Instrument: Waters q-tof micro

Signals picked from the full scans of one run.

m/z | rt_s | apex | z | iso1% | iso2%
635.538 | 277 | 1.7e3 | - | - | -
510.299 | 277 | 7.7e3 | - | - | -
388.293 | 277 | 1.4e3 | - | - | -
772.516 | 278 | 9.4e3 | 1 | 62 | -
792.589 | 278 | 8.8e3 | - | - | -
840.619 | 278 | 2.7e3 | - | - | -
788.593 | 278 | 1.8e3 | - | - | -
511.302 | 278 | 2.4e3 | - | - | -
706.512 | 278 | 1.6e3 | - | - | -
387.290 | 278 | 5.4e3 | - | - | -
788.490 | 278 | 2.2e3 | - | - | -
717.526 | 278 | 3.3e3 | - | - | -
705.580 | 278 | 2.9e3 | - | - | -
724.815 | 278 | 2.2e3 | - | - | -
648.497 | 278 | 2.0e3 | 1 | 33 | -
627.534 | 278 | 3.9e3 | 1 | 48 | -
814.624 | 278 | 3.5e3 | - | - | -
844.578 | 278 | 2.2e3 | 1 | 68 | -
639.533 | 278 | 1.7e3 | - | - | -
390.278 | 279 | 4.3e3 | 1 | 29 | -
678.503 | 279 | 2.1e3 | 1 | 51 | -
815.559 | 279 | 3.2e3 | - | - | -
822.589 | 279 | 3.1e3 | - | - | -
678.514 | 279 | 2.6e3 | - | - | -
762.474 | 279 | 2.3e3 | - | - | -
703.578 | 279 | 1.6e3 | - | - | -
848.625 | 279 | 2.5e3 | - | - | -
912.649 | 279 | 2.3e3 | 1 | 68 | 24
702.530 | 279 | 1.7e3 | - | - | -
858.599 | 279 | 1.1e4 | 1 | 58 | -
613.522 | 279 | 5.0e3 | - | - | -
717.582 | 279 | 2.3e3 | - | - | -
802.538 | 279 | 1.7e3 | - | - | -
764.614 | 280 | 4.0e3 | 1 | 44 | -
822.537 | 280 | 2.3e3 | 1 | 42 | -
849.584 | 280 | 1.6e3 | - | - | -
818.604 | 280 | 1.1e4 | 1 | 52 | -
848.612 | 280 | 3.2e3 | - | - | -
874.567 | 280 | 3.1e3 | - | - | -
791.540 | 280 | 1.8e3 | - | - | -
815.599 | 280 | 1.6e3 | - | - | -
790.550 | 281 | 4.6e3 | - | - | -
563.504 | 281 | 4.0e3 | 1 | 30 | -
696.493 | 281 | 2.0e3 | 1 | 56 | -
856.576 | 281 | 1.8e3 | - | - | -
900.556 | 281 | 1.5e3 | - | - | -
533.493 | 281 | 1.4e3 | - | - | -
434.266 | 281 | 1.4e3 | - | - | -
701.533 | 281 | 8.3e3 | - | - | -
886.633 | 281 | 4.9e3 | 1 | 60 | -
589.519 | 281 | 3.9e3 | 1 | 39 | -
311.258 | 281 | 3.1e3 | - | - | -
874.606 | 281 | 1.8e3 | - | - | -
807.579 | 281 | 6.2e3 | - | - | -
856.589 | 281 | 1.4e3 | - | - | -
795.565 | 281 | 4.0e3 | - | - | -
774.520 | 281 | 2.3e3 | - | - | -
812.532 | 281 | 1.6e3 | 1 | 70 | -
783.603 | 282 | 5.8e3 | - | - | -
716.522 | 282 | 3.7e3 | - | - | -
802.569 | 282 | 2.9e3 | - | - | -
747.502 | 282 | 1.5e3 | - | - | -
824.539 | 282 | 1.5e3 | - | - | -
709.512 | 282 | 1.5e3 | - | - | -
547.475 | 282 | 1.4e3 | - | - | -
788.546 | 282 | 8.3e3 | - | - | -
582.511 | 282 | 1.8e3 | - | - | -
703.569 | 282 | 1.8e3 | - | - | -
900.591 | 282 | 1.4e3 | - | - | -
807.564 | 282 | 3.2e3 | - | - | -
582.505 | 282 | 1.9e3 | - | - | -
522.524 | 282 | 1.8e3 | - | - | -
801.622 | 282 | 1.5e3 | - | - | -
738.534 | 282 | 1.5e3 | - | - | -
838.556 | 282 | 8.2e3 | - | - | -
764.548 | 282 | 5.5e3 | - | - | -
884.615 | 282 | 3.2e3 | 1 | 36 | -
708.512 | 282 | 3.1e3 | - | - | -
665.459 | 282 | 2.9e3 | - | - | -
860.607 | 282 | 2.6e3 | - | - | -
802.583 | 282 | 1.6e3 | - | - | -
908.624 | 282 | 1.5e3 | 1 | 57 | -
774.537 | 283 | 4.5e3 | - | - | -
755.557 | 283 | 4.0e3 | - | - | -
809.620 | 283 | 2.9e3 | - | - | -
837.542 | 283 | 2.8e3 | - | - | -
790.561 | 283 | 6.2e3 | 1 | 41 | -
579.533 | 283 | 3.7e3 | 1 | 35 | -
759.565 | 283 | 3.6e3 | - | - | -
850.552 | 283 | 2.4e3 | 1 | 56 | 29
809.577 | 283 | 2.4e3 | - | - | -
632.568 | 283 | 3.3e3 | - | - | -
891.604 | 283 | 3.0e3 | - | - | -
149.024 | 283 | 1.9e3 | - | - | -
844.599 | 283 | 1.7e3 | - | - | -
338.340 | 283 | 1.5e3 | - | - | -
716.557 | 283 | 7.4e3 | - | - | -
846.634 | 283 | 6.3e3 | 1 | 64 | 62
748.525 | 283 | 3.9e3 | - | - | -
611.540 | 283 | 3.3e3 | 1 | 56 | -
